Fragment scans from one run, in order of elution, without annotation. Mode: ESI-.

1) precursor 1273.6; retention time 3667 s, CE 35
very strong (60-100%) at m/z 1231.5.
strong (25-60%) at m/z 1025.5,1043.5,1232.6.
medium (5-25%) at m/z 719.5,863.4,864.5,877.5,881.5,923.5,967.4,968.6,1007.5,1008.6,1009.4,1010.4,1026.5,1044.5,1051.5,1061.5,1067.4,1085.5,1086.5,1093.4,1094.6,1213.5,1214.7.
weak (0-5%) at m/z 749.4,845.7,924.6,989.6,1052.4,1062.8,1068.5,1127.4,1190.6.

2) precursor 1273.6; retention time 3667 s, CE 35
very strong (60-100%) at m/z 1232.6.
strong (25-60%) at m/z 1026.7,1214.6,1233.7.
medium (5-25%) at m/z 846.5,864.6,878.4,883.0,923.6,924.4,925.5,950.3,967.4,968.4,969.6,990.7,1007.7,1008.8,1010.4,1025.5,1027.5,1043.6,1044.6,1045.5,1051.9,1052.6,1062.6,1068.3,1085.3,1086.5,1093.7,1094.6,1095.4,1215.7,1231.4.
weak (0-5%) at m/z 865.6.

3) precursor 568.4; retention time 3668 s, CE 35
very strong (60-100%) at m/z 508.4.

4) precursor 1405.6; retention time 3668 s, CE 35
very strong (60-100%) at m/z 1139.4,1157.6,1175.5,1199.7,1217.5,1363.6,1387.6.
strong (25-60%) at m/z 923.5,967.3,995.5,1013.5,1121.5,1259.4,1345.6.
medium (5-25%) at m/z 587.3,715.4,749.8,781.8,827.5,833.5,859.2,877.6,881.6,919.5,977.4,1009.4,1025.8,1051.5,1055.1,1075.4,1093.6,1181.6,1243.7,1273.7,1301.6,1327.1.

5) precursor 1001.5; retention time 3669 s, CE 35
very strong (60-100%) at m/z 378.7,570.5,761.1,832.5,922.5,942.7,944.8.
strong (25-60%) at m/z 517.4,738.5,755.3,841.3,904.4,932.0,940.8,956.3,958.6,966.0.
medium (5-25%) at m/z 721.4,750.9,843.5,863.5,939.6,959.8,984.4.

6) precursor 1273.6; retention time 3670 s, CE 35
very strong (60-100%) at m/z 1231.5.
strong (25-60%) at m/z 1025.5,1043.5,1093.5,1213.6,1232.5.
medium (5-25%) at m/z 863.6,877.6,881.5,923.5,924.3,967.4,968.5,989.6,1007.6,1008.7,1009.4,1010.5,1026.5,1044.6,1051.5,1052.6,1061.5,1062.7,1067.4,1068.7,1085.6,1086.5,1094.6,1127.5,1214.5.
weak (0-5%) at m/z 864.6,919.2,1128.5,1189.4,1190.5.

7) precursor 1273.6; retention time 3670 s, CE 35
very strong (60-100%) at m/z 1232.5.
strong (25-60%) at m/z 1026.5,1094.5,1214.6,1233.6.
medium (5-25%) at m/z 750.7,828.9,864.7,882.6,923.5,924.5,925.5,966.4,967.5,968.6,990.6,1008.6,1009.8,1010.7,1025.4,1027.4,1043.5,1044.5,1045.6,1052.3,1053.4,1062.6,1068.6,1086.6,1087.6,1095.6,1104.7,1215.7.
weak (0-5%) at m/z 1007.9,1061.5,1063.7.

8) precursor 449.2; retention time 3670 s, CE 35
very strong (60-100%) at m/z 431.3.
strong (25-60%) at m/z 293.2.
medium (5-25%) at m/z 357.3,375.3,383.4,403.2.
weak (0-5%) at m/z 183.2,191.1,295.4,311.3,321.2,391.4.

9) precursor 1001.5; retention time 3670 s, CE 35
very strong (60-100%) at m/z 613.2,693.5,922.5,933.8,934.5,943.7.
strong (25-60%) at m/z 481.6,654.9,760.2,953.5,987.5.
medium (5-25%) at m/z 745.7,765.4,984.5.

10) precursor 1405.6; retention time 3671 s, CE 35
very strong (60-100%) at m/z 1139.6,1157.7,1217.4,1363.6,1387.5.
strong (25-60%) at m/z 1175.6,1199.6,1259.4.
medium (5-25%) at m/z 749.3,781.4,809.6,827.7,833.5,835.5,876.4,877.7,904.8,919.4,923.6,949.2,959.6,960.5,967.2,967.8,995.4,1033.4,1055.4,1075.4,1093.7,1121.6,1157.1,1240.5,1243.7,1300.5,1301.6,1345.4.

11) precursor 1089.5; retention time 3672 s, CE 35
very strong (60-100%) at m/z 932.5,1071.7.
strong (25-60%) at m/z 687.7,959.4,1029.3,1067.7.
medium (5-25%) at m/z 394.9,592.6,613.5,615.5,656.7,744.6,818.7,927.1,927.7,928.5,931.7,943.8,958.7,988.9,1007.5,1050.5,1053.8,1058.4.
weak (0-5%) at m/z 586.6,761.3,1028.2,1046.0.

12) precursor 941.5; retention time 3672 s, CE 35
very strong (60-100%) at m/z 645.5,879.5.
medium (5-25%) at m/z 487.5,555.5,573.6,601.6,617.5,733.5,897.6,923.4.
weak (0-5%) at m/z 459.5,469.4,525.7,527.5,569.4,619.4,751.5,795.5.

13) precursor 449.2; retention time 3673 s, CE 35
very strong (60-100%) at m/z 293.4,431.4.
medium (5-25%) at m/z 183.1,357.3,375.3,383.3,391.3.
weak (0-5%) at m/z 191.1,295.3,309.3,311.4,321.1,367.4,403.3.

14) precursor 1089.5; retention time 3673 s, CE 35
very strong (60-100%) at m/z 1071.8.
strong (25-60%) at m/z 958.6,999.0,1028.5,1030.7,1031.5,1046.8,1048.1,1060.3,1072.5.
medium (5-25%) at m/z 384.1,588.4,765.7,928.7,929.4,940.1,1032.5,1054.1,1062.8.
weak (0-5%) at m/z 975.6.

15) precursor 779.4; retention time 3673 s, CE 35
very strong (60-100%) at m/z 629.5.
strong (25-60%) at m/z 471.4.
medium (5-25%) at m/z 451.5,521.3,567.5,647.4,749.8,761.1.
weak (0-5%) at m/z 271.1,293.1,351.4,439.5,513.3,539.4,556.3,585.9,743.3.

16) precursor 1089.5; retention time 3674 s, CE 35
very strong (60-100%) at m/z 986.6.
strong (25-60%) at m/z 906.8,975.5,1026.8,1030.7,1031.7,1043.3.
medium (5-25%) at m/z 525.4,597.2,701.7,857.6,862.0,899.6,903.3,959.7,968.8,969.6,991.5,995.4,1009.6,1018.3,1029.4,1046.5,1052.7,1053.6,1071.5.

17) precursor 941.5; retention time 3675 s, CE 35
very strong (60-100%) at m/z 645.5,879.5.
medium (5-25%) at m/z 459.5,487.5,555.6,573.5,601.5,617.5,733.5,897.5,923.4.
weak (0-5%) at m/z 469.4,569.5,751.6,795.5.

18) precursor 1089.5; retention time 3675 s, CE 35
very strong (60-100%) at m/z 885.3,1072.3.
strong (25-60%) at m/z 518.1,1046.6,1053.2.
medium (5-25%) at m/z 420.9,633.7,642.1,928.7,1012.7.

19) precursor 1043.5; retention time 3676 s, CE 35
very strong (60-100%) at m/z 999.5.
strong (25-60%) at m/z 519.4,984.1,997.1,1020.6.
medium (5-25%) at m/z 311.5,436.8,637.6,717.6,729.4,746.6,802.4,812.4,854.4,899.7,949.8,966.8,981.7,1025.2,1025.9.
weak (0-5%) at m/z 412.2,702.5,751.8,759.2,767.5,820.9.

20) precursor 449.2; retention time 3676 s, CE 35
very strong (60-100%) at m/z 293.3,431.3.
medium (5-25%) at m/z 183.2,295.3,321.2,357.4,375.3,383.3.
weak (0-5%) at m/z 311.2,391.4,403.2.

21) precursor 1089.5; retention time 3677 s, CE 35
very strong (60-100%) at m/z 1030.8,1071.2.
strong (25-60%) at m/z 525.3,669.4,746.5,761.6,894.3,905.7,926.7,1029.6.
medium (5-25%) at m/z 752.6,765.4,809.4,899.3,1026.7,1027.5,1028.6,1045.5,1053.4,1071.9,1089.4.

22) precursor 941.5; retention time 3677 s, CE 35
very strong (60-100%) at m/z 645.5,879.5.
medium (5-25%) at m/z 459.5,487.4,555.5,573.5,601.5,617.5,733.6,897.6,923.5.
weak (0-5%) at m/z 469.4,569.6,627.4,751.5,795.5.

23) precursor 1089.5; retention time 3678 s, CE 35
very strong (60-100%) at m/z 813.3,1031.3,1072.4.
strong (25-60%) at m/z 757.5,970.2,1027.7,1030.7,1061.3.
medium (5-25%) at m/z 425.5,613.5,984.5,1016.3,1032.1,1046.7,1054.7,1058.4,1071.5.

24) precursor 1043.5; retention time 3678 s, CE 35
very strong (60-100%) at m/z 999.6.
strong (25-60%) at m/z 619.3,684.0,713.8,794.5,956.8,1025.4.
medium (5-25%) at m/z 339.5,557.6,608.8,625.5,881.2,889.4,910.5,993.3,997.6,1005.4,1012.8.

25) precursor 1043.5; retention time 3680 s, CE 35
very strong (60-100%) at m/z 999.6.
medium (5-25%) at m/z 667.4,717.4,955.3,1013.9,1021.0,1022.0.
weak (0-5%) at m/z 680.6,723.4,816.9,983.5,995.6,1003.0.

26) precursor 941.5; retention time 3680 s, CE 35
very strong (60-100%) at m/z 645.5,879.5,880.5.
strong (25-60%) at m/z 646.5.
medium (5-25%) at m/z 459.5,487.6,555.5,556.6,573.4,601.5,602.5,617.5,618.5,733.4,734.5,897.5,898.6,923.5,924.5.
weak (0-5%) at m/z 441.6,460.5,469.4,488.5,527.4,569.3,574.4,627.3,751.6,795.5,883.5.

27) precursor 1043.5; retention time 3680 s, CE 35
very strong (60-100%) at m/z 999.5,1000.6.
medium (5-25%) at m/z 1001.9,1013.7,1015.2,1026.8.
weak (0-5%) at m/z 713.7,932.6,981.9,985.3.

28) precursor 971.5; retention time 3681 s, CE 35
very strong (60-100%) at m/z 539.5,629.5,809.3,909.4,953.5.
strong (25-60%) at m/z 423.6,439.5,451.3,611.5,911.3.
medium (5-25%) at m/z 453.4,469.7,471.4,567.5,585.5,617.6,626.6,655.5,663.6,707.5,747.7,763.9,765.3,773.3,791.4,811.6,838.6,839.4,841.4,842.4,873.5,882.3,883.2,891.7,926.7,927.9.

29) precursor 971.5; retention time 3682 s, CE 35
very strong (60-100%) at m/z 539.5,611.4,909.4,953.4.
strong (25-60%) at m/z 439.5,453.4,627.8,629.5,639.5,747.5,791.7,796.4,809.4,842.3,912.5.
medium (5-25%) at m/z 445.2,471.5,485.4,497.1,499.5,504.7,585.6,601.7,640.9,681.6,684.6,695.4,707.5,709.6,763.6,776.1,786.5,841.4,899.8,926.8,939.7.

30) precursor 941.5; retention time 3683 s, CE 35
very strong (60-100%) at m/z 645.5,879.5.
strong (25-60%) at m/z 646.5,880.6.
medium (5-25%) at m/z 459.4,487.6,555.4,573.6,601.5,602.5,617.5,733.5,734.6,897.6,898.6,923.5,924.4.
weak (0-5%) at m/z 469.5,488.5,556.5,569.5,574.6,618.5,627.4,628.4,715.6,716.4,751.5,795.5,796.6,883.6.

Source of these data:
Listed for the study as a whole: food metagenome, blank sample
Mass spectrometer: LTQ-FT (Thermo Fisher Scientific)
Run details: food: Pork hum; organism: food metagenome
Project: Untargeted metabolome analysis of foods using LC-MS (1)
